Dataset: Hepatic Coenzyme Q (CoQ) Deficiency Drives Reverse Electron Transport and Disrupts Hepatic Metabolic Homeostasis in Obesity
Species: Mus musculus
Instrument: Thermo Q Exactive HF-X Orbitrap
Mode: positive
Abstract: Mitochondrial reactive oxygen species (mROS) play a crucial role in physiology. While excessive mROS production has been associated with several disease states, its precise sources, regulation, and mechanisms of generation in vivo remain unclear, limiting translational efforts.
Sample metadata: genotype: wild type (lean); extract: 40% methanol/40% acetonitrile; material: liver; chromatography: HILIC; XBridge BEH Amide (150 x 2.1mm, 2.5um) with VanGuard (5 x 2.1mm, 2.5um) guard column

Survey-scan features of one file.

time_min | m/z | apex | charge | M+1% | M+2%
9.11 | 426.992 | 4.3e4 | - | - | -
9.11 | 322.071 | 4.3e4 | - | - | -
9.11 | 172.097 | 4.2e4 | - | - | -
9.11 | 96.045 | 4.0e4 | - | - | -
9.11 | 148.080 | 3.9e4 | - | - | -
9.11 | 226.108 | 3.8e4 | - | - | -
9.11 | 266.106 | 3.7e4 | - | - | -
9.11 | 126.055 | 3.6e4 | - | - | -
9.11 | 198.124 | 3.2e4 | - | - | -
9.11 | 380.124 | 3.1e4 | - | - | -
9.11 | 85.040 | 3.0e4 | - | - | -
9.11 | 180.102 | 2.9e4 | - | - | -
9.11 | 284.134 | 2.6e4 | - | - | -
9.11 | 98.061 | 2.5e4 | - | - | -
9.11 | 360.148 | 2.4e4 | - | - | -
9.11 | 239.128 | 2.3e4 | - | - | -
9.11 | 275.095 | 2.2e4 | - | - | -
9.11 | 226.180 | 2.1e4 | - | - | -
9.11 | 111.056 | 1.9e4 | - | - | -
9.11 | 290.106 | 1.9e4 | - | - | -
9.11 | 319.132 | 1.8e4 | - | - | -
9.13 | 652.054 | 1.4e5 | - | - | -
9.13 | 144.066 | 1.1e5 | - | - | -
9.15 | 184.074 | 1.6e5 | - | - | -
9.15 | 296.116 | 8.3e4 | - | - | -
9.15 | 389.240 | 6.7e4 | - | - | -
9.15 | 674.036 | 3.5e4 | - | - | -
9.15 | 86.097 | 2.7e4 | - | - | -
9.15 | 86.061 | 2.5e4 | - | - | -
9.15 | 145.015 | 2.4e4 | - | - | -
9.17 | 253.009 | 1.1e5 | - | - | -
9.17 | 231.027 | 5.7e4 | - | - | -
9.17 | 192.102 | 5.6e4 | - | - | -
9.17 | 262.104 | 4.9e4 | - | - | -
9.17 | 169.059 | 3.7e4 | - | - | -
9.17 | 116.011 | 3.5e4 | - | - | -
9.17 | 164.921 | 2.9e4 | - | - | -
9.17 | 142.939 | 2.8e4 | - | - | -
9.19 | 354.140 | 1.3e5 | 1 | 19 | -
9.19 | 195.006 | 8.4e4 | - | - | -
